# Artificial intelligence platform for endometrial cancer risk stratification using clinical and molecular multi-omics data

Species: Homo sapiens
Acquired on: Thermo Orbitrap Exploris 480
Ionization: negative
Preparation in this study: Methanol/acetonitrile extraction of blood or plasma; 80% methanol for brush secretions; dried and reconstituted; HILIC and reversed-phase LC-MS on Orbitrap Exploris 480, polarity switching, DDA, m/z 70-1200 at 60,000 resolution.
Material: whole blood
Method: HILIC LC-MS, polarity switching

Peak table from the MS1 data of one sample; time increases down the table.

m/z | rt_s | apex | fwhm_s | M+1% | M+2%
193.035 | 391 | 1.8e6 | 9 | 8 | -
349.031 | 391 | 1.1e6 | 5 | - | -
184.021 | 391 | 7.3e5 | 8 | - | -
125.036 | 391 | 5.1e5 | 9 | - | -
189.088 | 391 | 4.2e5 | 8 | - | -
288.061 | 392 | 5.5e6 | 6 | 10 | 7
88.040 | 392 | 3.7e6 | 12 | - | -
147.030 | 392 | 3.3e6 | 8 | 7 | -
101.072 | 392 | 1.0e6 | 8 | - | -
174.041 | 393 | 4.6e6 | 5 | 8 | -
215.033 | 393 | 3.2e6 | 2 | - | -
108.902 | 393 | 3.2e6 | 2 | - | -
110.899 | 393 | 2.1e6 | 2 | - | -
218.995 | 393 | 1.9e6 | 3 | - | -
134.895 | 393 | 1.8e6 | 5 | - | -
160.025 | 393 | 1.7e6 | 4 | - | -
116.072 | 393 | 1.5e6 | 14 | - | -
101.024 | 393 | 1.3e6 | 17 | - | -
172.992 | 393 | 1.3e6 | 3 | - | -
327.182 | 393 | 1.2e6 | 7 | 25 | -
220.992 | 393 | 8.8e5 | 3 | - | -
114.056 | 393 | 8.7e5 | 8 | - | -
309.171 | 393 | 7.1e5 | 8 | - | -
325.126 | 393 | 6.8e5 | 5 | - | -
112.986 | 393 | 6.5e5 | 11 | - | -
116.035 | 393 | 6.3e5 | 9 | - | -
132.946 | 393 | 6.2e5 | 3 | - | -
84.046 | 393 | 4.9e5 | 9 | - | -
114.020 | 393 | 8.7e5 | 9 | - | -
338.087 | 394 | 3.6e6 | 5 | 15 | 7
168.078 | 394 | 3.2e6 | 7 | - | -
93.046 | 394 | 2.3e6 | 6 | - | -
203.068 | 394 | 1.2e6 | 6 | - | -
267.012 | 394 | 9.2e5 | 5 | - | -
319.008 | 394 | 5.4e5 | 5 | - | -
154.054 | 394 | 5.0e5 | 5 | - | -
288.998 | 395 | 2.4e6 | 5 | - | -
241.023 | 395 | 2.3e6 | 5 | 7 | 7
192.018 | 395 | 1.7e6 | 5 | - | -
185.057 | 395 | 1.6e6 | 6 | - | -
297.061 | 395 | 1.5e6 | 4 | 10 | -
247.034 | 395 | 1.2e6 | 3 | - | -
290.993 | 395 | 9.9e5 | 5 | - | -
202.012 | 395 | 7.7e5 | 6 | - | -
347.088 | 395 | 6.7e5 | 5 | - | -
239.968 | 395 | 5.6e5 | 5 | - | -
136.052 | 395 | 4.5e5 | 6 | - | -
289.995 | 395 | 4.3e5 | 5 | - | -
215.068 | 395 | 1.4e6 | 3 | - | -
215.033 | 396 | 4.5e6 | 2 | - | -
322.114 | 396 | 3.8e6 | 3 | - | -
313.113 | 396 | 2.5e6 | 3 | - | -
110.072 | 396 | 1.9e6 | 7 | - | -
331.114 | 396 | 1.9e6 | 3 | - | -
217.030 | 396 | 1.3e6 | 5 | - | -
124.008 | 396 | 1.0e6 | 3 | - | -
132.030 | 396 | 9.3e5 | 4 | - | -
126.905 | 396 | 8.4e5 | 3 | - | -
278.929 | 396 | 7.4e5 | 3 | - | -
203.021 | 396 | 7.2e5 | 3 | - | -
265.021 | 396 | 6.6e5 | 3 | - | -
299.098 | 396 | 6.4e5 | 3 | - | -
376.906 | 396 | 5.0e5 | 3 | - | -
272.087 | 397 | 7.1e6 | 3 | - | -
281.087 | 397 | 5.6e6 | 3 | - | -
231.060 | 397 | 4.5e6 | 3 | - | -
167.044 | 397 | 3.2e6 | 4 | - | -
137.036 | 397 | 1.4e6 | 7 | 8 | -
155.060 | 397 | 1.2e6 | 7 | - | -
182.032 | 397 | 1.0e6 | 2 | - | -
262.955 | 397 | 9.7e5 | 3 | - | -
257.076 | 397 | 8.8e5 | 3 | - | -
72.009 | 397 | 6.8e5 | 8 | - | -
225.049 | 397 | 6.3e5 | 3 | - | -
116.929 | 397 | 4.8e5 | 3 | - | -
201.100 | 397 | 4.6e5 | 5 | - | -
81.046 | 397 | 4.3e5 | 5 | - | -
176.044 | 397 | 4.6e6 | 4 | 8 | -
249.047 | 397 | 1.9e6 | 5 | - | -
418.974 | 397 | 1.3e6 | 4 | - | -
119.017 | 397 | 1.2e6 | 3 | - | -
426.962 | 397 | 1.2e6 | 5 | - | -
360.990 | 397 | 9.1e5 | 5 | - | -
238.994 | 397 | 8.7e5 | 9 | - | -
524.939 | 397 | 8.6e5 | 4 | - | -
344.959 | 397 | 7.0e5 | 3 | - | -
294.992 | 397 | 6.8e5 | 5 | - | -
336.972 | 397 | 6.8e5 | 3 | - | -
704.918 | 397 | 6.1e5 | 3 | - | -
208.020 | 397 | 4.3e5 | 3 | - | -
274.021 | 397 | 4.2e5 | 3 | - | -
236.065 | 398 | 5.4e6 | 3 | - | -
258.047 | 398 | 3.7e6 | 3 | - | -
688.945 | 398 | 2.7e6 | 3 | - | -
309.068 | 398 | 1.9e6 | 4 | - | -
213.049 | 398 | 1.8e6 | 4 | - | -
350.045 | 398 | 1.5e6 | 3 | - | -
606.942 | 398 | 1.4e6 | 5 | - | -
868.925 | 398 | 9.2e5 | 3 | - | -
712.964 | 398 | 9.0e5 | 3 | - | -
268.042 | 398 | 8.8e5 | 3 | - | -
786.921 | 398 | 7.1e5 | 3 | - | -
489.049 | 398 | 6.2e5 | 3 | - | -
170.044 | 398 | 5.6e5 | 4 | - | -
320.997 | 399 | 7.7e6 | 7 | 8 | 5
590.968 | 399 | 4.5e6 | 7 | 16 | -
770.947 | 399 | 2.9e6 | 4 | 27 | -
582.980 | 399 | 2.8e6 | 4 | - | -
391.071 | 399 | 2.4e6 | 7 | - | -
508.965 | 399 | 2.1e6 | 7 | - | -
524.996 | 399 | 1.9e6 | 7 | - | -
500.978 | 399 | 1.7e6 | 5 | - | -
473.075 | 399 | 1.6e6 | 7 | - | -
413.053 | 399 | 1.6e6 | 7 | - | -
340.050 | 399 | 1.5e6 | 11 | - | -
860.939 | 399 | 1.2e6 | 3 | - | -
331.050 | 399 | 1.1e6 | 5 | - | -
442.993 | 399 | 1.1e6 | 5 | - | -
495.057 | 399 | 1.0e6 | 9 | - | -
794.967 | 399 | 9.8e5 | 3 | - | -
950.929 | 399 | 9.0e5 | 3 | - | -
606.999 | 399 | 8.2e5 | 3 | - | -
958.915 | 399 | 8.1e5 | 3 | - | -
680.958 | 399 | 7.2e5 | 7 | - | -
778.935 | 399 | 6.6e5 | 3 | - | -
664.984 | 399 | 2.9e6 | 5 | - | -
934.954 | 399 | 2.9e6 | 5 | 23 | -
852.950 | 399 | 2.8e6 | 5 | - | -
1024.945 | 399 | 2.5e6 | 5 | - | -
432.048 | 399 | 2.4e6 | 7 | - | -
746.987 | 399 | 2.4e6 | 11 | 26 | -
942.941 | 399 | 1.6e6 | 8 | - | -
1106.948 | 399 | 1.6e6 | 7 | - | -
404.998 | 399 | 1.4e6 | 3 | - | -
717.965 | 399 | 1.4e6 | 8 | - | -
422.054 | 399 | 1.4e6 | 6 | - | -
885.965 | 399 | 1.3e6 | 7 | - | -
1188.950 | 399 | 1.3e6 | 7 | - | -
766.955 | 399 | 1.3e6 | 3 | - | -
514.051 | 399 | 1.2e6 | 7 | - | -
596.053 | 399 | 1.1e6 | 5 | - | -
876.969 | 399 | 9.3e5 | 4 | - | -
676.964 | 399 | 9.2e5 | 3 | - | -
236.999 | 399 | 9.2e5 | 5 | - | -
719.083 | 399 | 7.5e5 | 3 | - | -
678.057 | 399 | 7.4e5 | 4 | - | -
759.470 | 399 | 6.6e5 | 3 | - | -
402.038 | 399 | 5.2e5 | 3 | - | -
836.977 | 400 | 7.5e6 | 15 | 27 | -
141.009 | 400 | 4.4e6 | 5 | - | -
1016.956 | 400 | 2.2e6 | 5 | - | -
828.990 | 400 | 2.1e6 | 13 | 26 | -
881.972 | 400 | 2.1e6 | 16 | - | -
79.449 | 400 | 2.0e6 | 2 | - | -
141.007 | 400 | 1.7e6 | 5 | - | -
555.078 | 400 | 1.2e6 | 6 | - | -
893.954 | 400 | 1.2e6 | 6 | - | -
1004.978 | 400 | 1.0e6 | 13 | - | -
1032.931 | 400 | 9.0e5 | 4 | - | -
614.986 | 400 | 8.8e5 | 7 | - | -
1122.922 | 400 | 7.2e5 | 4 | - | -
577.060 | 400 | 7.1e5 | 7 | - | -
127.997 | 400 | 6.1e5 | 4 | - | -
918.980 | 401 | 7.3e6 | 15 | 27 | 14
427.019 | 401 | 5.4e6 | 19 | 14 | -
127.001 | 401 | 5.4e6 | 5 | - | -
263.013 | 401 | 1.6e6 | 10 | - | -
975.957 | 401 | 1.2e6 | 10 | - | -
319.002 | 401 | 6.6e5 | 5 | - | -
844.964 | 401 | 3.1e6 | 7 | - | -
758.968 | 401 | 2.1e6 | 7 | - | -
840.971 | 401 | 2.0e6 | 4 | - | -
404.004 | 401 | 1.8e6 | 9 | - | -
762.961 | 401 | 1.4e6 | 16 | - | -
82.112 | 401 | 1.4e6 | 4 | - | -
526.989 | 401 | 8.3e5 | 4 | - | -
1127.982 | 401 | 7.0e5 | 4 | - | -
1061.955 | 401 | 6.8e5 | 5 | - | -
81.224 | 401 | 6.7e5 | 8 | - | -
512.014 | 401 | 6.4e5 | 4 | - | -
146.046 | 402 | 6.8e6 | 5 | - | -
992.996 | 402 | 2.5e6 | 9 | - | -
848.014 | 402 | 2.5e6 | 5 | - | -
799.969 | 402 | 2.1e6 | 6 | 52 | -
922.974 | 402 | 2.0e6 | 7 | - | -
1098.958 | 402 | 1.8e6 | 7 | - | -
705.986 | 402 | 1.5e6 | 9 | - | -
1049.970 | 402 | 1.4e6 | 14 | - | -
102.056 | 402 | 1.2e6 | 6 | - | -
781.003 | 402 | 1.2e6 | 13 | - | -
156.028 | 402 | 9.4e5 | 7 | - | -
758.022 | 402 | 6.9e5 | 4 | - | -
895.018 | 402 | 5.0e6 | 15 | - | -
915.489 | 402 | 2.1e6 | 14 | - | -
659.002 | 402 | 1.9e6 | 15 | - | -
684.007 | 402 | 1.5e6 | 8 | - | -
981.015 | 402 | 9.8e5 | 5 | - | -
637.080 | 402 | 9.1e5 | 6 | - | -
952.497 | 402 | 8.8e5 | 5 | - | -
886.468 | 402 | 7.1e5 | 5 | - | -
1000.982 | 403 | 5.2e6 | 16 | - | -
456.982 | 403 | 4.3e6 | 5 | - | -
374.979 | 403 | 3.7e6 | 5 | - | -
930.017 | 403 | 2.6e6 | 5 | - | -
824.052 | 403 | 2.5e6 | 5 | 43 | -
569.007 | 403 | 1.9e6 | 11 | - | -
668.977 | 403 | 1.8e6 | 15 | - | -
620.988 | 403 | 1.6e6 | 3 | - | -
378.975 | 403 | 1.4e6 | 5 | - | -
850.527 | 403 | 1.4e6 | 8 | - | -
329.988 | 403 | 1.2e6 | 9 | - | -
784.994 | 403 | 1.2e6 | 3 | - | -
1009.975 | 403 | 1.1e6 | 14 | - | -
622.985 | 403 | 1.1e6 | 3 | - | -
841.472 | 403 | 1.0e6 | 8 | - | -
356.993 | 403 | 8.8e5 | 3 | - | -
917.011 | 403 | 8.1e5 | 5 | - | -
538.020 | 403 | 7.9e5 | 7 | - | -
940.013 | 403 | 7.9e5 | 5 | - | -
660.046 | 404 | 6.8e6 | 5 | 17 | -
742.049 | 404 | 6.2e6 | 5 | 25 | -
246.981 | 404 | 5.9e6 | 17 | - | -
873.985 | 404 | 4.9e6 | 5 | - | -
1082.985 | 404 | 3.9e6 | 14 | - | -
171.028 | 404 | 2.7e6 | 34 | - | -
766.011 | 404 | 2.5e6 | 5 | - | -
910.992 | 404 | 2.2e6 | 13 | - | -
376.976 | 404 | 2.2e6 | 3 | - | -
354.994 | 404 | 2.0e6 | 4 | - | -
1012.021 | 404 | 1.8e6 | 5 | - | -
538.985 | 404 | 1.8e6 | 5 | - | -
251.034 | 404 | 1.7e6 | 6 | - | -
702.992 | 404 | 1.5e6 | 3 | - | -
967.969 | 404 | 1.5e6 | 7 | - | -
554.041 | 404 | 1.5e6 | 15 | - | -
540.983 | 404 | 1.4e6 | 3 | - | -
788.991 | 404 | 1.4e6 | 6 | - | -
988.060 | 404 | 1.4e6 | 5 | - | -
1038.492 | 404 | 1.3e6 | 11 | - | -
704.990 | 404 | 1.3e6 | 3 | - | -
1045.979 | 404 | 1.3e6 | 6 | - | -
1045.056 | 404 | 1.2e6 | 11 | - | -
1180.964 | 404 | 8.8e5 | 5 | - | -
141.010 | 404 | 5.8e6 | 9 | - | -
697.998 | 404 | 5.5e6 | 13 | - | -
650.013 | 404 | 3.9e6 | 15 | 59 | -
352.997 | 404 | 3.4e6 | 5 | - | -
1108.014 | 404 | 2.5e6 | 11 | - | -
305.005 | 404 | 2.1e6 | 7 | - | -
1079.494 | 404 | 1.8e6 | 11 | - | -
487.003 | 404 | 1.6e6 | 11 | - | -
803.962 | 404 | 1.0e6 | 7 | - | -
724.984 | 404 | 8.9e5 | 11 | - | -
509.022 | 405 | 7.7e6 | 17 | - | -
455.014 | 405 | 5.1e6 | 17 | - | -
591.025 | 405 | 3.7e6 | 17 | - | -
1078.992 | 405 | 3.2e6 | 10 | 39 | -
458.979 | 405 | 2.4e6 | 4 | - | -
973.028 | 405 | 2.3e6 | 12 | 63 | -
1014.030 | 405 | 2.0e6 | 9 | - | -
951.995 | 405 | 1.9e6 | 8 | - | -
783.026 | 405 | 1.8e6 | 14 | - | -
696.989 | 405 | 1.6e6 | 8 | - | -
963.975 | 405 | 1.5e6 | 14 | - | -
1160.996 | 405 | 1.4e6 | 11 | 113 | -
1166.059 | 405 | 1.4e6 | 3 | - | -
673.028 | 405 | 1.3e6 | 9 | - | -
581.044 | 405 | 8.0e5 | 7 | - | -
780.001 | 406 | 6.2e6 | 13 | - | -
619.020 | 406 | 3.7e6 | 14 | - | -
701.023 | 406 | 2.9e6 | 14 | 29 | -
88.561 | 406 | 2.8e6 | 13 | - | -
891.025 | 406 | 2.8e6 | 10 | 68 | -
1055.033 | 406 | 2.7e6 | 5 | 70 | -
1037.991 | 406 | 2.6e6 | 12 | - | -
996.989 | 406 | 2.6e6 | 13 | - | -
932.027 | 406 | 2.5e6 | 13 | 62 | -
809.022 | 406 | 2.2e6 | 10 | - | -
1067.514 | 406 | 1.9e6 | 9 | - | -
91.224 | 406 | 1.8e6 | 13 | - | -
1178.539 | 406 | 1.7e6 | 11 | - | -
1119.994 | 406 | 1.6e6 | 11 | 83 | -
1001.987 | 406 | 1.6e6 | 15 | - | -
1034.500 | 406 | 1.6e6 | 8 | - | -
97.673 | 406 | 1.5e6 | 12 | - | -
70.449 | 406 | 1.5e6 | 14 | - | -
1002.049 | 406 | 1.5e6 | 10 | - | -
1151.020 | 406 | 1.4e6 | 11 | - | -
400.022 | 406 | 1.3e6 | 13 | - | -
920.045 | 406 | 1.3e6 | 9 | - | -
142.016 | 406 | 1.1e6 | 9 | - | -
106.784 | 406 | 1.0e6 | 11 | - | -
79.450 | 406 | 6.9e6 | 13 | - | -
862.004 | 406 | 6.4e6 | 11 | - | -
944.007 | 406 | 4.8e6 | 13 | - | -
1026.011 | 406 | 4.0e6 | 10 | 32 | -
291.008 | 406 | 3.9e6 | 23 | - | -
787.989 | 406 | 2.4e6 | 11 | - | -
903.507 | 406 | 2.1e6 | 13 | - | -
1108.516 | 406 | 2.0e6 | 11 | - | -
1164.989 | 406 | 1.8e6 | 15 | - | -
100.335 | 406 | 1.7e6 | 13 | - | -
1149.517 | 406 | 1.7e6 | 9 | 204 | -
1157.001 | 406 | 1.5e6 | 5 | - | -
109.447 | 406 | 1.0e6 | 13 | - | -
1131.974 | 406 | 1.0e6 | 3 | - | -
576.998 | 406 | 8.4e5 | 10 | - | -
977.020 | 407 | 3.4e6 | 15 | 38 | -
850.023 | 407 | 2.5e6 | 11 | - | -
236.015 | 407 | 2.5e6 | 7 | - | -
1137.034 | 407 | 1.8e6 | 11 | - | -
1096.033 | 407 | 1.8e6 | 10 | 66 | -
73.000 | 407 | 1.4e6 | 15 | - | -
96.758 | 407 | 1.1e6 | 12 | - | -
699.000 | 407 | 1.1e6 | 15 | - | -
72.113 | 407 | 8.2e5 | 15 | - | -
141.024 | 408 | 6.9e6 | 30 | - | -
832.984 | 408 | 4.8e6 | 13 | - | -
537.017 | 408 | 4.4e6 | 16 | - | -
1172.976 | 408 | 3.4e6 | 13 | - | -
985.510 | 408 | 3.4e6 | 7 | - | -
780.503 | 408 | 2.3e6 | 16 | - | -
833.485 | 408 | 2.1e6 | 14 | - | -
1059.025 | 408 | 2.1e6 | 14 | - | -
1178.038 | 408 | 1.7e6 | 7 | - | -
1190.018 | 408 | 1.7e6 | 10 | 88 | -
564.028 | 408 | 1.6e6 | 7 | - | -
1116.002 | 408 | 1.6e6 | 7 | - | -
997.491 | 408 | 1.5e6 | 13 | - | -
318.018 | 408 | 1.5e6 | 11 | - | -
493.994 | 408 | 1.3e6 | 19 | - | -
853.029 | 408 | 1.3e6 | 7 | - | -
1002.552 | 408 | 1.2e6 | 7 | - | -
356.979 | 408 | 1.0e6 | 9 | - | -
997.998 | 408 | 8.9e5 | 6 | - | -
665.063 | 408 | 4.4e6 | 7 | 38 | 28
768.020 | 408 | 1.5e6 | 12 | - | -
1084.053 | 408 | 1.3e6 | 11 | - | -
830.071 | 408 | 1.3e6 | 7 | - | -
482.025 | 408 | 1.3e6 | 7 | - | -
738.956 | 408 | 1.1e6 | 12 | - | -
88.673 | 408 | 5.9e5 | 6 | - | -
501.057 | 409 | 6.9e6 | 9 | 36 | 19
362.982 | 409 | 5.0e6 | 5 | - | -
769.060 | 409 | 4.3e6 | 7 | - | -
116.973 | 409 | 4.1e6 | 4 | - | -
747.066 | 409 | 4.1e6 | 7 | 38 | -
526.989 | 409 | 4.0e6 | 5 | - | -
687.057 | 409 | 3.7e6 | 9 | - | -
444.985 | 409 | 3.6e6 | 7 | - | -
141.026 | 409 | 2.8e6 | 27 | - | -
280.979 | 409 | 2.5e6 | 6 | - | -
821.504 | 409 | 2.4e6 | 11 | - | -
739.501 | 409 | 2.2e6 | 13 | - | -
792.484 | 409 | 2.1e6 | 7 | - | -
690.994 | 409 | 1.9e6 | 9 | - | -
118.970 | 409 | 1.9e6 | 7 | - | -
733.014 | 409 | 1.8e6 | 16 | - | -
896.021 | 409 | 1.6e6 | 9 | - | -
446.982 | 409 | 1.6e6 | 9 | - | -
945.010 | 409 | 1.5e6 | 13 | - | -
390.034 | 409 | 1.5e6 | 15 | - | -
1141.029 | 409 | 1.3e6 | 14 | - | -
510.025 | 409 | 1.3e6 | 16 | - | -
132.030 | 409 | 1.3e6 | 5 | - | -
528.985 | 409 | 1.3e6 | 8 | - | -
1091.976 | 409 | 1.2e6 | 14 | - | -
82.004 | 409 | 1.0e6 | 24 | - | -
141.023 | 410 | 7.2e6 | 19 | - | -
583.060 | 410 | 5.0e6 | 7 | 33 | 21
608.991 | 410 | 3.5e6 | 7 | - | -
450.988 | 410 | 1.8e6 | 4 | - | -
1033.998 | 410 | 1.8e6 | 11 | - | -
869.992 | 410 | 1.6e6 | 13 | - | -
772.996 | 410 | 1.3e6 | 8 | - | -
657.499 | 410 | 1.2e6 | 4 | - | -
793.023 | 410 | 1.1e6 | 5 | - | -
833.988 | 410 | 8.9e5 | 13 | - | -
373.011 | 410 | 6.8e6 | 18 | - | -
179.056 | 410 | 5.7e6 | 7 | - | -
1008.970 | 410 | 5.4e6 | 15 | - | -
605.054 | 410 | 4.5e6 | 9 | 21 | -
791.982 | 410 | 4.5e6 | 15 | - | -
337.050 | 410 | 4.0e6 | 9 | 32 | -
386.994 | 410 | 3.2e6 | 22 | - | -
575.997 | 410 | 2.8e6 | 18 | - | -
778.993 | 410 | 2.0e6 | 15 | - | -
82.112 | 410 | 1.8e6 | 10 | - | -
751.482 | 410 | 1.8e6 | 15 | - | -
174.089 | 410 | 1.2e6 | 8 | - | -
532.991 | 410 | 1.1e6 | 3 | - | -
673.027 | 410 | 1.0e6 | 4 | - | -
504.057 | 410 | 8.9e5 | 4 | - | -
523.051 | 411 | 4.3e6 | 9 | - | -
1090.973 | 411 | 4.3e6 | 15 | - | -
256.092 | 411 | 3.5e6 | 7 | - | -
709.979 | 411 | 2.7e6 | 17 | - | -
420.056 | 411 | 2.5e6 | 7 | - | -
944.509 | 411 | 2.4e6 | 13 | - | -
305.046 | 411 | 2.4e6 | 22 | - | -
